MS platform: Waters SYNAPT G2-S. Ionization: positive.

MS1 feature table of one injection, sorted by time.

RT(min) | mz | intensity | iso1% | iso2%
12.06 | 316.289 | 6.3e2 | - | -
12.11 | 810.575 | 7.4e2 | - | -
12.14 | 813.591 | 6.2e2 | - | -
12.18 | 301.145 | 4.4e3 | 15 | -
12.18 | 272.263 | 1.1e3 | - | -
12.24 | 273.189 | 1.5e3 | - | -
12.24 | 526.402 | 1.1e3 | - | -
12.24 | 919.701 | 5.8e2 | - | -
12.28 | 661.513 | 6.1e2 | - | -
12.28 | 629.544 | 6.1e2 | - | -
12.33 | 702.508 | 1.2e3 | 45 | -
12.36 | 575.109 | 3.4e3 | 37 | -
12.36 | 620.168 | 3.2e3 | 38 | -
12.36 | 658.482 | 1.6e3 | - | -
12.36 | 613.068 | 7.7e2 | - | -
12.40 | 614.456 | 2.4e3 | - | -
12.40 | 592.136 | 1.4e3 | - | -
12.40 | 597.091 | 8.6e2 | - | -
12.43 | 570.429 | 1.8e3 | 35 | -
12.43 | 766.542 | 1.1e3 | - | -
12.43 | 722.519 | 1.0e3 | 65 | -
12.43 | 810.563 | 8.7e2 | 56 | -
12.46 | 722.513 | 1.6e3 | 39 | -
12.46 | 227.204 | 1.5e3 | - | -
12.46 | 901.731 | 6.1e2 | - | -
12.50 | 678.487 | 2.2e3 | 38 | -
12.50 | 634.460 | 2.1e3 | 32 | -
12.50 | 505.394 | 8.5e2 | - | -
12.50 | 661.505 | 6.3e2 | - | -
12.50 | 482.373 | 6.0e2 | - | -
12.55 | 590.434 | 2.0e3 | 45 | -
12.55 | 635.459 | 9.5e2 | - | -
12.58 | 546.407 | 2.1e3 | 26 | -
12.58 | 502.381 | 1.3e3 | 26 | -
12.58 | 280.101 | 9.9e2 | - | -
12.58 | 939.678 | 6.7e2 | - | -
12.58 | 441.327 | 6.3e2 | - | -
12.58 | 117.072 | 5.8e2 | - | -
12.62 | 502.378 | 1.3e3 | 25 | -
12.62 | 612.564 | 1.2e3 | - | -
12.62 | 957.697 | 6.7e2 | - | -
12.65 | 823.317 | 9.4e2 | - | -
12.68 | 228.235 | 6.4e2 | - | -
12.68 | 331.230 | 5.8e2 | - | -
12.72 | 457.278 | 8.8e2 | - | -
12.72 | 688.529 | 6.9e2 | - | -
12.77 | 745.548 | 1.1e3 | - | -
12.77 | 313.218 | 8.3e2 | - | -
12.77 | 773.584 | 5.9e2 | - | -
12.81 | 309.208 | 1.2e3 | - | -
12.81 | 494.571 | 9.4e2 | - | -
12.81 | 90.509 | 6.4e2 | - | -
12.81 | 143.961 | 5.9e2 | - | -
12.84 | 139.990 | 3.6e3 | - | -
12.84 | 115.966 | 1.0e3 | - | -
12.84 | 357.243 | 7.5e2 | - | -
12.84 | 747.578 | 6.3e2 | - | -
12.87 | 98.963 | 5.6e3 | - | -
12.87 | 640.596 | 3.1e3 | - | -
12.87 | 610.586 | 2.1e3 | 48 | -
12.87 | 100.959 | 1.9e3 | - | -
12.87 | 124.967 | 1.2e3 | - | -
12.87 | 929.741 | 9.6e2 | 64 | -
12.87 | 341.271 | 9.0e2 | - | -
12.87 | 645.537 | 7.4e2 | - | -
12.87 | 691.505 | 6.3e2 | - | -
12.87 | 797.593 | 6.2e2 | - | -
12.87 | 732.552 | 6.0e2 | - | -
12.87 | 953.746 | 6.0e2 | - | -
12.87 | 717.532 | 5.9e2 | - | -
12.91 | 155.132 | 2.2e3 | - | -
12.91 | 251.050 | 1.4e3 | - | -
12.91 | 297.244 | 1.3e3 | - | -
12.91 | 644.501 | 7.8e2 | - | -
12.91 | 923.711 | 6.9e2 | - | -
12.96 | 113.966 | 1.9e3 | - | -
12.96 | 141.986 | 1.7e3 | - | -
12.96 | 600.476 | 1.6e3 | - | -
12.96 | 271.099 | 1.3e3 | - | -
12.96 | 122.966 | 1.1e3 | - | -
12.96 | 453.791 | 9.3e2 | - | -
12.96 | 840.651 | 7.4e2 | 80 | -
13.00 | 799.601 | 6.9e2 | - | -
13.00 | 99.514 | 6.0e2 | - | -
13.03 | 512.422 | 2.0e3 | - | -
13.03 | 556.449 | 1.6e3 | 37 | -
13.03 | 451.369 | 1.0e3 | - | -
13.03 | 969.723 | 6.9e2 | - | -
13.03 | 967.729 | 6.8e2 | - | -
13.03 | 1005.695 | 5.9e2 | - | -
13.06 | 468.394 | 2.4e3 | - | -
13.06 | 407.342 | 1.9e3 | - | -
13.06 | 670.567 | 8.8e2 | - | -
13.06 | 429.324 | 7.5e2 | - | -
13.06 | 954.757 | 7.1e2 | - | -
13.06 | 264.272 | 6.4e2 | - | -
13.06 | 357.246 | 5.9e2 | - | -
13.06 | 195.127 | 5.8e2 | - | -
13.10 | 363.315 | 2.2e3 | - | -
13.10 | 752.590 | 9.5e2 | - | -
13.10 | 385.297 | 9.4e2 | - | -
13.10 | 424.369 | 8.3e2 | - | -
13.10 | 703.550 | 6.4e2 | - | -
13.10 | 846.662 | 6.2e2 | - | -
13.13 | 153.116 | 4.2e3 | - | -
13.13 | 522.604 | 3.0e3 | 52 | -
13.13 | 194.143 | 1.4e3 | - | -
13.13 | 576.514 | 1.0e3 | - | -
13.13 | 719.548 | 9.8e2 | 53 | -
13.13 | 919.698 | 8.8e2 | - | -
13.13 | 943.739 | 8.4e2 | - | -
13.13 | 761.590 | 8.1e2 | - | -
13.13 | 507.411 | 7.6e2 | - | -
13.13 | 702.540 | 7.5e2 | - | -
13.19 | 939.678 | 7.7e2 | - | -
13.19 | 615.505 | 7.2e2 | - | -
13.19 | 956.686 | 6.9e2 | - | -
13.19 | 636.499 | 6.8e2 | - | -
13.19 | 297.222 | 6.0e2 | - | -
13.22 | 668.627 | 2.5e3 | 49 | -
13.22 | 638.615 | 2.4e3 | 48 | -
13.22 | 114.105 | 1.1e3 | - | -
13.22 | 99.971 | 9.6e2 | - | -
13.22 | 926.706 | 8.1e2 | - | -
13.22 | 785.590 | 7.1e2 | 53 | -
13.22 | 835.613 | 6.6e2 | - | -
13.22 | 925.695 | 6.5e2 | - | -
13.22 | 149.025 | 6.3e2 | - | -
13.22 | 220.159 | 5.9e2 | - | -
13.26 | 269.103 | 3.4e4 | 17 | 2
13.26 | 241.071 | 1.5e3 | - | -
13.26 | 140.120 | 1.1e3 | - | -
13.26 | 789.571 | 9.5e2 | - | -
13.26 | 761.575 | 7.6e2 | - | -
13.26 | 774.603 | 7.0e2 | - | -
13.26 | 208.159 | 6.7e2 | - | -
13.26 | 909.720 | 6.6e2 | - | -
13.26 | 196.158 | 6.3e2 | - | -
13.26 | 664.541 | 6.1e2 | - | -
13.26 | 753.594 | 6.0e2 | - | -
13.29 | 179.132 | 1.4e3 | - | -
13.29 | 167.132 | 1.4e3 | - | -
13.29 | 941.713 | 1.1e3 | - | -
13.29 | 125.084 | 7.7e2 | - | -
13.29 | 98.073 | 6.6e2 | - | -
13.29 | 397.299 | 5.7e2 | - | -
13.32 | 578.530 | 9.2e3 | - | -
13.32 | 313.278 | 5.4e3 | - | -
13.32 | 552.514 | 1.3e3 | - | -
13.32 | 441.303 | 1.2e3 | - | -
13.32 | 896.475 | 1.1e3 | - | -
13.32 | 724.613 | 1.0e3 | - | -
13.32 | 219.139 | 7.6e2 | - | -
13.32 | 965.717 | 7.4e2 | - | -
13.32 | 730.585 | 7.3e2 | - | -
13.32 | 691.497 | 6.5e2 | - | -
13.32 | 917.406 | 6.2e2 | - | -
13.32 | 947.706 | 6.0e2 | - | -
13.32 | 133.066 | 6.0e2 | - | -
13.32 | 703.561 | 5.9e2 | - | -
13.36 | 126.105 | 2.4e3 | - | -
13.36 | 395.212 | 9.3e2 | - | -
13.36 | 629.556 | 8.4e2 | - | -
13.36 | 231.139 | 7.9e2 | - | -
13.36 | 137.109 | 6.9e2 | - | -
13.36 | 152.103 | 6.2e2 | - | -
13.36 | 752.649 | 6.2e2 | - | -
13.36 | 140.997 | 6.2e2 | - | -
13.36 | 327.233 | 5.6e2 | - | -
13.41 | 771.566 | 1.5e3 | - | -
13.41 | 180.127 | 1.4e3 | - | -
13.41 | 311.260 | 1.3e3 | - | -
13.41 | 796.625 | 1.3e3 | - | -
13.41 | 614.631 | 1.3e3 | - | -
13.41 | 97.078 | 1.0e3 | - | -
13.41 | 969.720 | 9.2e2 | - | -
13.41 | 926.728 | 8.9e2 | - | -
13.41 | 967.712 | 8.6e2 | - | -
13.41 | 839.304 | 7.6e2 | 52 | -
13.41 | 140.084 | 6.6e2 | - | -
13.45 | 325.217 | 2.0e3 | - | -
13.45 | 921.693 | 6.9e2 | - | -
13.45 | 107.062 | 6.7e2 | - | -
13.45 | 817.607 | 6.2e2 | - | -
13.45 | 703.573 | 6.1e2 | - | -
13.45 | 924.710 | 5.6e2 | - | -
13.48 | 176.096 | 1.3e3 | - | -
13.48 | 533.425 | 8.6e2 | - | -
13.48 | 773.580 | 8.6e2 | - | -
13.48 | 942.714 | 7.9e2 | - | -
13.48 | 479.384 | 6.1e2 | - | -
13.48 | 733.604 | 5.7e2 | - | -
13.51 | 339.294 | 1.2e4 | - | -
13.51 | 607.573 | 3.1e3 | 51 | -
13.51 | 551.511 | 2.9e3 | - | -
13.51 | 927.744 | 2.5e3 | - | -
13.51 | 925.705 | 1.3e3 | - | -
13.51 | 675.527 | 8.5e2 | - | -
13.51 | 491.379 | 8.0e2 | - | -
13.51 | 951.725 | 7.1e2 | - | -
13.51 | 959.696 | 6.1e2 | - | -
13.51 | 792.643 | 6.1e2 | - | -
13.51 | 1009.728 | 5.7e2 | - | -
13.51 | 113.109 | 5.6e2 | - | -
13.55 | 632.642 | 2.0e4 | 44 | -
13.55 | 279.097 | 4.1e3 | - | -
13.55 | 314.282 | 1.4e3 | - | -
13.55 | 621.555 | 9.5e2 | - | -
13.55 | 601.526 | 9.4e2 | - | -
13.55 | 797.631 | 9.3e2 | - | -
13.55 | 845.666 | 8.9e2 | - | -
13.55 | 797.605 | 8.2e2 | 77 | -
13.55 | 771.623 | 8.1e2 | 47 | -
13.55 | 766.662 | 8.0e2 | - | -
13.55 | 870.736 | 8.0e2 | - | -
13.55 | 745.605 | 7.3e2 | - | -
13.55 | 895.648 | 6.0e2 | - | -
13.55 | 506.399 | 5.6e2 | - | -
13.60 | 550.636 | 5.6e3 | 44 | 8
13.60 | 110.073 | 3.6e3 | - | -
13.60 | 97.971 | 3.0e3 | - | -
13.60 | 138.105 | 2.9e3 | - | -
13.60 | 163.100 | 2.8e3 | - | -
13.60 | 122.073 | 2.7e3 | - | -
13.60 | 150.105 | 2.3e3 | - | -
13.60 | 149.085 | 2.2e3 | - | -
13.60 | 165.116 | 1.8e3 | - | -
13.60 | 177.116 | 1.6e3 | - | -
13.60 | 141.961 | 1.5e3 | - | -
13.60 | 96.963 | 1.2e3 | - | -
13.60 | 188.096 | 1.1e3 | - | -
13.60 | 708.573 | 1.1e3 | - | -
13.60 | 218.144 | 1.0e3 | - | -
13.60 | 139.100 | 9.7e2 | - | -
13.60 | 922.780 | 9.4e2 | - | -
13.60 | 189.116 | 9.3e2 | - | -
13.60 | 123.094 | 9.2e2 | - | -
13.60 | 370.360 | 8.9e2 | - | -
13.60 | 638.580 | 8.7e2 | - | -
13.60 | 968.725 | 8.2e2 | - | -
13.60 | 756.637 | 7.9e2 | - | -
13.60 | 216.127 | 7.9e2 | - | -
13.60 | 650.651 | 7.7e2 | - | -
13.60 | 814.577 | 7.7e2 | - | -
13.60 | 193.111 | 7.1e2 | - | -
13.60 | 193.148 | 7.1e2 | - | -
13.60 | 963.695 | 7.0e2 | - | -
13.60 | 649.457 | 6.3e2 | - | -
13.60 | 205.148 | 5.9e2 | - | -
13.60 | 897.664 | 5.8e2 | - | -
13.60 | 164.096 | 5.8e2 | - | -
13.64 | 175.101 | 1.2e3 | - | -
13.64 | 413.272 | 1.2e3 | - | -
13.64 | 206.143 | 1.1e3 | - | -
13.64 | 204.127 | 9.6e2 | - | -
13.64 | 162.105 | 9.6e2 | - | -
13.64 | 70.066 | 9.1e2 | - | -
13.64 | 981.694 | 8.8e2 | - | -
13.64 | 857.659 | 7.1e2 | - | -
13.64 | 1007.717 | 5.8e2 | - | -
13.67 | 579.535 | 2.7e3 | - | -
13.67 | 383.336 | 2.3e3 | - | -
13.67 | 270.283 | 1.9e3 | - | -
13.67 | 941.713 | 1.6e3 | - | -
13.67 | 429.246 | 9.8e2 | - | -
13.67 | 606.559 | 9.4e2 | - | -
13.67 | 883.710 | 9.4e2 | - | -
13.67 | 95.062 | 7.6e2 | - | -
13.67 | 282.284 | 7.2e2 | - | -
13.67 | 696.660 | 5.9e2 | - | -
13.71 | 112.089 | 4.1e3 | - | -
13.71 | 925.718 | 1.6e3 | - | -
13.71 | 493.395 | 1.4e3 | 26 | -
13.71 | 531.411 | 1.2e3 | - | -
13.71 | 772.569 | 8.9e2 | - | -
13.71 | 911.743 | 7.1e2 | - | -
13.71 | 393.304 | 7.0e2 | - | -
13.71 | 220.159 | 6.3e2 | - | -
13.71 | 951.703 | 6.0e2 | - | -
13.74 | 603.543 | 1.5e4 | 41 | -
13.74 | 124.089 | 2.9e3 | - | -
13.74 | 178.112 | 1.8e3 | - | -
13.74 | 666.646 | 8.9e2 | 54 | -
13.74 | 949.722 | 7.0e2 | - | -
13.74 | 169.147 | 6.9e2 | - | -
13.74 | 902.733 | 6.6e2 | - | -
13.74 | 479.380 | 6.1e2 | - | -
13.74 | 229.122 | 5.9e2 | - | -
13.77 | 369.356 | 2.8e3 | - | -
13.77 | 575.511 | 2.5e3 | - | -
13.77 | 467.379 | 2.1e3 | - | -
13.77 | 505.395 | 1.6e3 | - | -
13.77 | 549.495 | 1.4e3 | - | -
13.77 | 789.578 | 1.4e3 | - | -
13.77 | 956.679 | 8.2e2 | - | -
13.77 | 181.147 | 7.7e2 | - | -
13.77 | 939.704 | 7.2e2 | - | -
13.77 | 801.588 | 6.8e2 | - | -
13.77 | 813.616 | 6.8e2 | - | -
13.77 | 632.580 | 6.4e2 | - | -
13.83 | 111.094 | 4.2e3 | - | -
13.83 | 752.597 | 1.3e3 | - | -
13.83 | 134.074 | 1.1e3 | - | -
13.83 | 697.589 | 8.7e2 | - | -
13.83 | 85.078 | 5.8e2 | - | -
13.83 | 451.347 | 5.6e2 | - | -
13.86 | 151.100 | 3.7e3 | - | -
13.86 | 136.089 | 2.6e3 | - | -
13.86 | 192.127 | 2.0e3 | - | -
13.86 | 148.089 | 1.1e3 | - | -
13.86 | 164.121 | 8.8e2 | - | -
13.86 | 774.590 | 6.2e2 | - | -
13.86 | 951.742 | 6.2e2 | - | -
13.86 | 985.725 | 5.7e2 | - | -
13.90 | 137.085 | 1.8e3 | - | -
13.90 | 190.112 | 1.4e3 | - | -
13.90 | 939.679 | 1.3e3 | - | -
13.90 | 111.081 | 1.1e3 | - | -
13.90 | 161.085 | 1.1e3 | - | -
13.90 | 942.720 | 9.3e2 | - | -
13.90 | 121.078 | 9.2e2 | - | -
13.90 | 897.673 | 7.9e2 | - | -
13.90 | 775.562 | 7.9e2 | - | -
13.90 | 233.154 | 7.3e2 | - | -
13.90 | 147.068 | 5.7e2 | - | -
13.93 | 109.078 | 1.7e3 | - | -
13.93 | 217.122 | 9.5e2 | - | -
13.93 | 191.132 | 9.3e2 | - | -
13.93 | 846.669 | 8.6e2 | - | -
13.93 | 125.109 | 8.1e2 | - | -
13.93 | 750.634 | 7.9e2 | - | -
13.93 | 899.710 | 7.6e2 | - | -
13.93 | 135.069 | 7.3e2 | - | -
13.93 | 925.686 | 6.7e2 | - | -
13.93 | 297.220 | 6.0e2 | - | -
13.93 | 991.736 | 5.8e2 | - | -
13.93 | 221.154 | 5.7e2 | - | -
13.97 | 577.527 | 2.5e4 | - | -
13.97 | 605.554 | 2.9e3 | - | -
13.97 | 634.649 | 2.5e3 | - | -
13.97 | 341.309 | 1.5e3 | - | -
13.97 | 869.732 | 1.1e3 | - | -
13.97 | 1005.694 | 9.5e2 | - | -
13.97 | 814.571 | 8.4e2 | - | -
13.97 | 705.515 | 8.3e2 | - | -
13.97 | 610.191 | 8.3e2 | - | -
13.97 | 986.725 | 7.0e2 | - | -
13.97 | 971.749 | 6.6e2 | - | -
13.97 | 799.601 | 6.4e2 | - | -
13.97 | 698.596 | 6.3e2 | - | -
13.97 | 243.139 | 5.9e2 | - | -
14.00 | 340.298 | 3.0e3 | 37 | -
14.00 | 917.713 | 1.3e3 | - | -
14.00 | 152.121 | 1.2e3 | - | -
14.00 | 611.192 | 9.4e2 | 53 | -
14.00 | 631.573 | 9.2e2 | - | -
14.00 | 761.594 | 8.9e2 | - | -
14.00 | 202.112 | 8.0e2 | - | -
14.00 | 181.111 | 7.5e2 | - | -
14.00 | 684.211 | 7.1e2 | - | -
14.00 | 787.654 | 6.5e2 | - | -
14.00 | 773.612 | 6.5e2 | - | -
14.00 | 580.541 | 6.2e2 | - | -
14.00 | 465.367 | 6.1e2 | - | -
14.00 | 924.797 | 6.0e2 | - | -
14.06 | 923.697 | 1.3e3 | - | -
14.06 | 645.557 | 6.8e2 | - | -
14.06 | 969.744 | 6.7e2 | - | -
14.06 | 731.531 | 5.7e2 | - | -
14.09 | 942.700 | 1.3e3 | - | -
14.09 | 589.490 | 1.1e3 | - | -
14.09 | 900.701 | 7.5e2 | - | -
14.09 | 664.542 | 7.4e2 | - | -
14.09 | 921.674 | 7.4e2 | - | -
14.09 | 897.685 | 7.2e2 | - | -
14.09 | 961.689 | 6.6e2 | - | -
14.09 | 929.701 | 6.6e2 | - | -
14.09 | 671.569 | 6.5e2 | - | -
14.09 | 550.498 | 6.4e2 | - | -
14.09 | 982.693 | 5.7e2 | - | -
14.12 | 967.709 | 1.4e3 | - | -
14.12 | 691.500 | 1.2e3 | 54 | -
14.12 | 925.729 | 1.1e3 | - | -
14.12 | 719.546 | 1.0e3 | - | -
14.12 | 811.597 | 8.2e2 | - | -
14.12 | 367.340 | 7.4e2 | - | -
14.12 | 662.513 | 7.3e2 | - | -
14.12 | 730.577 | 6.9e2 | - | -
14.12 | 712.618 | 6.9e2 | - | -
14.12 | 773.550 | 6.6e2 | - | -
14.12 | 774.605 | 6.1e2 | - | -
14.12 | 648.570 | 6.0e2 | - | -
14.12 | 512.293 | 5.7e2 | - | -
14.16 | 633.494 | 1.1e4 | 39 | 22
14.16 | 717.516 | 3.7e3 | 53 | 24
14.16 | 787.595 | 2.1e3 | - | -
14.16 | 724.617 | 1.8e3 | - | -
14.16 | 785.589 | 1.2e3 | - | -
14.16 | 955.683 | 1.1e3 | - | -
14.16 | 915.696 | 1.1e3 | - | -
